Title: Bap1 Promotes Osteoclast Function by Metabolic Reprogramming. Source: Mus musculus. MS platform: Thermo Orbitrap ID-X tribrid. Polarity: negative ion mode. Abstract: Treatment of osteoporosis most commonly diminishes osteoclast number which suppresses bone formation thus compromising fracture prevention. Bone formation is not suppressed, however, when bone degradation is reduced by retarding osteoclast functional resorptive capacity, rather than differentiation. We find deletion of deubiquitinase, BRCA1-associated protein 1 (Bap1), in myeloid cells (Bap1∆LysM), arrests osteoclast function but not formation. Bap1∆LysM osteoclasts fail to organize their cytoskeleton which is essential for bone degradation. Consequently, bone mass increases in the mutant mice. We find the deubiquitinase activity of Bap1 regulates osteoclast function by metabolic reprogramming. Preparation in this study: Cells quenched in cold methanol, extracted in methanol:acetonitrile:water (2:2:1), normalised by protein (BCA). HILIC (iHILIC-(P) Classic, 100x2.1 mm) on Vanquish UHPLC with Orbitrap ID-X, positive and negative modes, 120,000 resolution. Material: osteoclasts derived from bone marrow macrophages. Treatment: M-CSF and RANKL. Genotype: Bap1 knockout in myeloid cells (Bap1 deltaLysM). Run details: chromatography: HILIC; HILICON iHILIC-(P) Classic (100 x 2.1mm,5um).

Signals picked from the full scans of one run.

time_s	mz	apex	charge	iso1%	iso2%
198	155.002	4.3e4	-	-	-
200	98.967	9.9e4	-	-	-
200	83.025	4.3e4	-	-	-
202	208.935	7.5e4	-	-	-
204	136.892	7.5e4	-	-	-
209	128.035	2.0e5	-	-	-
209	92.928	5.2e4	-	-	-
211	94.981	3.9e5	-	-	-
211	225.025	6.1e4	-	-	-
214	96.970	2.6e5	-	-	-
214	91.022	5.2e4	-	-	-
216	267.073	2.8e5	-	-	-
216	152.002	7.6e4	-	-	-
218	152.048	1.6e5	1	5	37
218	112.986	1.0e5	1	2	-
220	128.035	1.4e5	-	-	-
220	402.270	7.5e4	1	16	61
222	255.233	2.1e5	-	-	-
223	130.087	4.1e5	-	-	-
223	96.970	4.0e5	-	-	-
227	267.074	7.2e6	1	11	1
227	303.050	1.9e6	1	10	33
227	96.970	4.1e5	-	-	-
227	571.131	1.4e5	1	13	30
227	135.031	9.4e4	1	5	6
227	268.071	9.0e4	1	10	-
227	155.002	4.7e4	-	-	-
228	130.087	8.5e5	1	6	1
228	98.967	1.7e5	-	-	-
228	112.985	1.1e5	-	-	-
228	374.238	9.5e4	1	17	55
228	267.083	5.7e4	-	-	-
228	293.176	4.9e4	1	24	-
230	91.022	4.9e4	-	-	-
232	130.087	6.3e5	1	8	1
232	307.112	2.9e5	1	13	-
233	94.981	3.1e5	-	-	-
233	98.967	1.6e5	-	-	-
233	134.895	1.5e5	-	-	-
233	112.986	1.1e5	-	-	-
233	155.002	4.4e4	-	-	-
237	96.970	3.6e5	-	-	-
237	94.981	3.3e5	-	-	-
237	83.025	4.3e4	1	5	-
244	112.986	1.2e5	-	-	-
244	166.064	7.9e4	-	-	-
244	92.928	5.9e4	-	-	-
246	96.970	3.8e5	-	-	-
246	256.060	3.6e5	1	7	34
255	134.895	7.7e4	-	-	-
257	96.970	3.6e5	-	-	-
257	94.981	2.0e5	-	-	-
257	112.986	1.3e5	-	-	-
259	128.035	1.1e5	-	-	-
259	148.044	4.7e4	-	-	-
261	94.981	1.9e5	-	-	-
262	112.985	1.4e5	-	-	-
264	96.970	3.5e5	-	-	-
270	203.083	6.0e4	1	11	-
272	128.035	1.2e5	-	-	-
274	242.044	4.5e4	-	-	-
274	83.025	4.5e4	-	-	-
277	70.946	7.5e4	-	-	-
277	215.032	5.0e4	-	-	-
279	173.057	1.3e5	-	-	-
279	259.130	1.0e5	1	10	-
279	217.030	4.3e4	-	-	-
283	96.970	4.7e5	-	-	-
283	112.985	2.1e5	-	-	-
283	98.967	1.9e5	-	-	-
283	135.030	1.8e5	-	-	-
283	116.072	1.1e5	1	5	-
283	72.943	6.7e4	-	-	-
283	114.056	6.3e4	-	-	-
283	386.114	5.9e4	1	10	-
283	319.097	5.4e4	-	-	-
283	83.025	4.9e4	-	-	-
283	87.973	4.4e4	-	-	-
285	215.033	5.6e5	1	6	31
285	162.982	6.3e4	-	-	-
288	96.970	5.7e5	1	1	41
288	70.946	8.5e4	-	-	-
288	142.973	5.4e4	-	-	-
288	140.976	5.2e4	-	-	-
290	135.030	5.0e5	1	9	1
290	112.986	2.6e5	-	-	-
290	92.928	4.3e4	-	-	-
292	384.098	2.8e5	-	-	-
292	318.061	2.3e5	1	7	26
292	256.059	2.2e5	1	7	31
292	128.035	2.1e5	-	-	-
292	157.037	1.4e5	1	5	26
292	304.034	9.1e4	-	-	-
292	191.020	7.6e4	-	-	-
292	193.013	6.1e4	-	-	-
292	173.082	5.6e4	-	-	-
292	83.025	5.1e4	-	-	-
292	132.868	4.3e4	-	-	-
294	245.043	6.9e5	-	-	-
294	282.084	5.4e5	1	7	-
